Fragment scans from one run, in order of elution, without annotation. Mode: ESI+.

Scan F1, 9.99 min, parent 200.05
strong (>30%): 56.9651 116.9968 135.0079
medium (5-30%): 112.1208 153.0183 158.0248 177.0300 182.0759
weak (<5%): 69.0699 70.9266 135.0752 154.1230 158.1662

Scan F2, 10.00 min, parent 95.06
strong (>30%): 53.9977 54.0343 95.0600
medium (5-30%): 68.0496
weak (<5%): 67.0294

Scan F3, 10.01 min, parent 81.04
strong (>30%): 53.9977 54.0342 61.0398
weak (<5%): 53.0389

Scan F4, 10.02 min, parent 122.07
strong (>30%): 61.0399 62.0371 62.0431
medium (5-30%): 58.0652

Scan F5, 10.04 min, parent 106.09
strong (>30%): 58.0656 106.0868
medium (5-30%): 88.0755 89.0835

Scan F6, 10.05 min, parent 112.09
strong (>30%): 95.0363 95.0601
medium (5-30%): 67.0419 68.0257

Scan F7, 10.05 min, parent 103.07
strong (>30%): 61.0398 62.0370 62.0430

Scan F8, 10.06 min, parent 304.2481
strong (>30%): 69.0701 111.1165
medium (5-30%): 55.0544 199.1683
weak (<5%): 53.0026 71.0492 86.0960

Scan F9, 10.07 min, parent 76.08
strong (>30%): 58.0656 59.0731

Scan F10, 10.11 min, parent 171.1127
strong (>30%): 125.1077 171.1134
medium (5-30%): 57.0575 72.0447 84.0812 89.0707 108.0806
weak (<5%): 55.0547 154.0867

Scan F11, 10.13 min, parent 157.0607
strong (>30%): 82.0526 83.0600 111.0553 157.0608
medium (5-30%): 81.0446
weak (<5%): 56.0497

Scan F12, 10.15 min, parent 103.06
strong (>30%): 61.0398 62.0370 62.0434

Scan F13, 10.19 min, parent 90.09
strong (>30%): 72.0811 90.0912
medium (5-30%): 70.0650

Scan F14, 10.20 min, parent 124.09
strong (>30%): 124.0867
medium (5-30%): 83.0600 96.0443
weak (<5%): 116.1019

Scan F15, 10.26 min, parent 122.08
strong (>30%): 61.0399 62.0371 62.0431
weak (<5%): 58.0655 81.0447

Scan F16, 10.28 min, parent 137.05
strong (>30%): 94.0649 96.0443 110.0597

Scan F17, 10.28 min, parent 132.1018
strong (>30%): 87.0442 114.0912 132.1025
medium (5-30%): 69.0334 71.0492
weak (<5%): 86.0960

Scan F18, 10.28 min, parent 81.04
strong (>30%): 54.0343
medium (5-30%): 53.9977
weak (<5%): 64.9929 65.9567 67.0914 73.0566 74.0510

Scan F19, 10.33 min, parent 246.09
strong (>30%): 114.0656
medium (5-30%): 118.0652 146.0601 188.0710 246.0939
weak (<5%): 55.0182 57.0338 69.0334 71.0128 73.0282 85.0285 86.0709 115.0541 117.0569 143.0731 144.0798

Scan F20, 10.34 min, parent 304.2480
strong (>30%): 69.0699 111.1163
medium (5-30%): 55.0547 199.1684
weak (<5%): 53.0027 83.0858 85.0285

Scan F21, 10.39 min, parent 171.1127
strong (>30%): 125.1077 171.1134
medium (5-30%): 57.0575 72.0447 84.0811 108.0806
weak (<5%): 55.0543 80.0491 89.0707 154.0870

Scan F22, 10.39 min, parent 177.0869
strong (>30%): 70.0651 71.0493
medium (5-30%): 131.0818 134.0816 160.0603
weak (<5%): 53.0023 61.0397 88.0753 99.0437 114.0553 117.0546

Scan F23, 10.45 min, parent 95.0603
strong (>30%): 53.9978 54.0344 95.0601
medium (5-30%): 68.0497
weak (<5%): 66.0370

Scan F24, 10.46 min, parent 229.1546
strong (>30%): 70.0655 229.1533
medium (5-30%): 58.0655 60.0809 96.0807 142.0865
weak (<5%): 59.0735 68.0496 114.0551 114.0911 124.0762 132.0651

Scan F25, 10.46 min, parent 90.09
strong (>30%): 72.0811 90.0912
medium (5-30%): 70.0649

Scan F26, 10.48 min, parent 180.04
strong (>30%): 56.9652
medium (5-30%): 97.9912 105.0335 107.0730 116.0022
weak (<5%): 74.9753 134.0124

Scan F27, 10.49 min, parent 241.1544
strong (>30%): 241.1532
medium (5-30%): 58.0653 70.0651 84.0811
weak (<5%): 56.0494 98.0960 100.1125 114.0553 125.1077 128.1070 144.1012 168.1031 195.0585 196.0962

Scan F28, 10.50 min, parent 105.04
strong (>30%): 58.0655 59.0687

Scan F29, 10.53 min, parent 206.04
strong (>30%): 132.0451 178.0496 206.0440
medium (5-30%): 53.0389 104.0490 105.0334 119.0680 147.0633 189.0727
weak (<5%): 92.0572 107.0603 118.0652 145.0841 146.0603 160.0948

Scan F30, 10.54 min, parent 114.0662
strong (>30%): 114.0656
medium (5-30%): 86.0710
weak (<5%): 72.0444 86.0604

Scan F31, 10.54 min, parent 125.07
strong (>30%): 81.0447 96.0683 97.0758 125.0705
medium (5-30%): 56.0497

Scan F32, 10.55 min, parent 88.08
strong (>30%): 70.0649 88.0761
weak (<5%): 60.0809

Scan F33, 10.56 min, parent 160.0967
strong (>30%): 160.0967
medium (5-30%): 58.0652 88.0754
weak (<5%): 70.0649 73.0288 82.0652 100.0754 102.0547

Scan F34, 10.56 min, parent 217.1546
strong (>30%): 84.0811 217.1533
medium (5-30%): 56.0499 67.0545 130.0869 130.1221 175.1446
weak (<5%): 58.0655 85.0651 86.0962 98.0960 114.1283 126.0916 129.1391 171.1495 199.1446

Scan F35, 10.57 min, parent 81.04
strong (>30%): 53.9978 54.0343
weak (<5%): 61.9554

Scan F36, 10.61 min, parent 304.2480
strong (>30%): 69.0700 111.1164
medium (5-30%): 53.0024 55.0544 199.1684
weak (<5%): 71.0491 83.0858

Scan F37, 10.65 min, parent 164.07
strong (>30%): 61.0109 100.0242 118.0349 147.0480
medium (5-30%): 73.0105 87.0442 119.0165 141.0512
weak (<5%): 69.0335 72.0810 82.0138 100.0754 101.0058 118.0859 123.0405 146.0804

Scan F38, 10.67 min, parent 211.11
strong (>30%): 98.9841 166.0828
medium (5-30%): 105.0334 170.0925
weak (<5%): 59.0493 60.9592 96.0683 104.0247 109.0762 124.0866 153.0666 165.0666

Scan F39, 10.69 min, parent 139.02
strong (>30%): 56.9651
medium (5-30%): 95.0687 111.0553 111.0641
weak (<5%): 97.0475 97.9910 110.0596 121.0393

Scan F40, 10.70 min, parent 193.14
strong (>30%): 59.0495
medium (5-30%): 152.0427
weak (<5%): 53.0023 57.0336 62.9085 80.0491 88.0392 92.9347 103.9976 116.0425 117.0906 152.0711

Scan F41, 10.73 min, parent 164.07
strong (>30%): 61.0109 119.0164 147.0479
medium (5-30%): 73.0106 87.0442 100.0241 101.0057 118.0348
weak (<5%): 69.0335 123.0405

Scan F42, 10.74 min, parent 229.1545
strong (>30%): 70.0649 229.1532
medium (5-30%): 58.0655 60.0810 96.0809 142.0865
weak (<5%): 55.0182 68.0496 114.0552 114.0909 124.0759 132.0654

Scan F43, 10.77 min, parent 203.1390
strong (>30%): 100.0754 203.1379
medium (5-30%): 58.0651 72.0445 98.0601 126.0915 185.1290
weak (<5%): 84.0809 112.1117 125.1076 129.1391

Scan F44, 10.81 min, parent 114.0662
strong (>30%): 114.0657
medium (5-30%): 86.0710
weak (<5%): 72.0444 96.0808 104.0822

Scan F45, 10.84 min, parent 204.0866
strong (>30%): 84.0444 96.0441 126.0552 138.0553 144.0648
medium (5-30%): 53.0389 56.0498 60.0447 68.0496 69.0335 80.0498 81.0336 97.0283 98.0600 109.0288 168.0657 186.0756 204.0840

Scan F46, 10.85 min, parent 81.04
strong (>30%): 53.9978 54.0343

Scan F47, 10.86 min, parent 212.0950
strong (>30%): 212.0957
medium (5-30%): 58.0652 72.0806 90.0914 123.0108
weak (<5%): 53.0023 59.0493 86.0959 88.0756 141.0225 168.0681

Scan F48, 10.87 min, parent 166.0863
strong (>30%): 107.0731 166.0871
medium (5-30%): 80.0492 87.0443 92.0498 120.0804 124.0866 149.0430
weak (<5%): 63.0065 102.0214 106.0650 120.0315

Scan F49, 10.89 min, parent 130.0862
strong (>30%): 70.0650
medium (5-30%): 57.0452 84.0809 130.0867
weak (<5%): 60.0447

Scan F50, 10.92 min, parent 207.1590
strong (>30%): 57.0701 89.0595
medium (5-30%): 55.0546 94.0649 101.0964 107.0698 120.0801 124.0866 133.0858 151.0958 165.1129
weak (<5%): 73.0649 83.0858 145.1222 185.0312

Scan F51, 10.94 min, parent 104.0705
strong (>30%): 58.0655
medium (5-30%): 57.0336 70.0654 86.0602 104.0703

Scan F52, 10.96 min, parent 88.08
strong (>30%): 70.0650
weak (<5%): 60.0809

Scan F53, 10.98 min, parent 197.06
strong (>30%): 112.0398 140.0335 151.0501
medium (5-30%): 152.0568
weak (<5%): 94.0286 179.0452

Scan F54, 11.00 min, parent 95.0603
strong (>30%): 53.9978 54.0343 95.0601
medium (5-30%): 68.0496

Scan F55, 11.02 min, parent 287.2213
strong (>30%): 69.0700 111.1164
medium (5-30%): 55.0547
weak (<5%): 53.0023 55.0570 83.0851 94.9625 199.1686

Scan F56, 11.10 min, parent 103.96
strong (>30%): 58.0656
medium (5-30%): 57.0336 86.0597

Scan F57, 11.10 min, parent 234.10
strong (>30%): 62.9293 187.8825 210.8991
medium (5-30%): 144.9926 198.0768
weak (<5%): 55.0182 70.0287 169.8740 216.0888

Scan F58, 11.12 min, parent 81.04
strong (>30%): 53.9976 54.0342
weak (<5%): 72.1054 77.9899

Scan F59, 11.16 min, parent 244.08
strong (>30%): 70.0655 203.0521 244.0780
medium (5-30%): 203.1022

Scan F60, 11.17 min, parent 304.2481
strong (>30%): 69.0700 111.1163
medium (5-30%): 53.0027 55.0547 199.1683
weak (<5%): 71.0491 83.0857 84.0809 126.0553

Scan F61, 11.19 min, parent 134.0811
strong (>30%): 70.0649 88.0760
medium (5-30%): 134.0815
weak (<5%): 116.0710 121.9667 123.9648 127.0505 129.0543

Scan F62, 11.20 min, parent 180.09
strong (>30%): 56.9651 180.0890
medium (5-30%): 97.9911 105.0333 116.0023 134.0124 138.0662
weak (<5%): 56.0497

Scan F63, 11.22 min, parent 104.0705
strong (>30%): 58.0656 86.0603 104.0702
medium (5-30%): 57.0336

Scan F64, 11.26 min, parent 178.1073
strong (>30%): 178.1081
medium (5-30%): 58.0651 60.0811 73.0282 102.0909 119.0339
weak (<5%): 59.0735 61.0284 82.9782 91.0395 101.0232

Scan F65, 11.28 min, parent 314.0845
strong (>30%): 314.0837
medium (5-30%): 79.0011 226.0688 245.0355 266.2209 268.0513 296.0764
weak (<5%): 92.9423

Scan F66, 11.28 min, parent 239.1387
strong (>30%): 84.0809 110.0597 239.1372
medium (5-30%): 56.0497 130.0868 193.1323
weak (<5%): 67.0544 82.0652 105.0334 194.1187 217.8530

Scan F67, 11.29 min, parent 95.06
strong (>30%): 53.9978 54.0343 95.0601
medium (5-30%): 68.0496
weak (<5%): 53.0294

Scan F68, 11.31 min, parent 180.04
strong (>30%): 56.9652
medium (5-30%): 97.9910 105.0334 116.0022 138.0662
weak (<5%): 56.0497 134.0123

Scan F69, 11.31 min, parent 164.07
strong (>30%): 100.0241 118.0346
medium (5-30%): 119.0163 123.0404 141.0511 147.0479
weak (<5%): 60.0809 73.0104 82.0137 157.1671

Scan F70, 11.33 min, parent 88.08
strong (>30%): 70.0649 88.0760
weak (<5%): 57.0450 60.0809

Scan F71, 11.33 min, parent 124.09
strong (>30%): 124.0866
medium (5-30%): 83.0599 96.0442
weak (<5%): 107.0603

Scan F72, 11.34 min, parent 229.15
strong (>30%): 70.0654
medium (5-30%): 132.0649
weak (<5%): 68.0495 86.0602

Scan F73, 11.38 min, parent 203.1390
strong (>30%): 84.0810 98.0961 203.1379
medium (5-30%): 67.0545 70.0650 130.0869 143.1184 161.1275
weak (<5%): 56.0497 85.0649 167.1171

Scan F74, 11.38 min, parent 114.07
strong (>30%): 114.0667
medium (5-30%): 86.0711
weak (<5%): 72.0444 86.0603

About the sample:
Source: Homo sapiens
Instrument: Q Exactive
Preparation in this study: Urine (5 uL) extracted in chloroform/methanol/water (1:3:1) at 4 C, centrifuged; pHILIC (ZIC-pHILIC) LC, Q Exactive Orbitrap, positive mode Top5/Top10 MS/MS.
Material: urine
Extract: chloroform/methanol/water (1:3:1)
Method: pHILIC, Q Exactive, positive mode MS/MS
Clinical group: resistant hypertension patients
Smoking: Smoker
Data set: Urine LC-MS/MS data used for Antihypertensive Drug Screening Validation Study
